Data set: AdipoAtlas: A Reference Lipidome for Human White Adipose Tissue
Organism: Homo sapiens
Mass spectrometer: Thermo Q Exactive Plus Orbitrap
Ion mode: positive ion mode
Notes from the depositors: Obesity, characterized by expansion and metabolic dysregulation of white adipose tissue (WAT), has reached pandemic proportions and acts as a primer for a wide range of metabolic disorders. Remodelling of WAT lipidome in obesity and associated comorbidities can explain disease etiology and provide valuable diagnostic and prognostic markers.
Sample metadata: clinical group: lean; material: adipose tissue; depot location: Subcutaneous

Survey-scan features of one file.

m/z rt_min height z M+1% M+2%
226.952 18.86 2.4e6 - - -
832.739 18.90 1.2e7 1 58 -
853.668 18.90 2.1e6 - - -
837.694 18.90 3.6e6 1 60 -
158.027 18.92 2.6e7 - - -
141.000 18.92 8.6e6 - - -
894.754 18.92 7.9e6 1 62 -
899.710 18.92 3.1e6 - - -
900.713 18.96 1.9e6 - - -
214.095 18.96 2.2e6 1 10 -
214.084 18.98 2.4e6 - - -
215.089 19.01 2.3e6 - - -
875.710 19.02 1.4e7 1 61 -
141.000 19.03 8.2e6 - - -
870.754 19.04 5.2e7 1 61 19
891.684 19.04 7.4e6 1 61 -
214.084 19.05 2.4e6 - - -
215.089 19.06 2.4e6 - - -
149.023 19.09 2.7e6 - - -
214.095 19.09 2.2e6 1 12 -
158.027 19.11 2.6e7 - - -
917.699 19.12 5.2e6 1 62 22
896.770 19.13 3.9e7 1 65 -
901.725 19.13 1.0e7 1 65 21
100.076 19.13 4.3e6 - - -
146.980 19.15 4.1e6 - - -
149.023 19.18 2.5e6 - - -
158.027 19.20 2.6e7 - - -
789.637 19.20 3.9e6 1 55 -
773.663 19.21 8.8e6 1 54 14
705.582 19.23 2.9e6 1 47 11
214.084 19.23 2.5e6 - - -
100.076 19.24 4.4e6 - - -
158.027 19.26 2.4e7 - - -
683.600 19.26 3.3e6 1 48 -
768.707 19.27 7.8e7 1 53 15
700.627 19.27 1.8e7 1 46 10
214.085 19.28 2.2e6 - - -
822.755 19.28 1.9e6 - - -
158.027 19.28 2.4e7 1 7 -
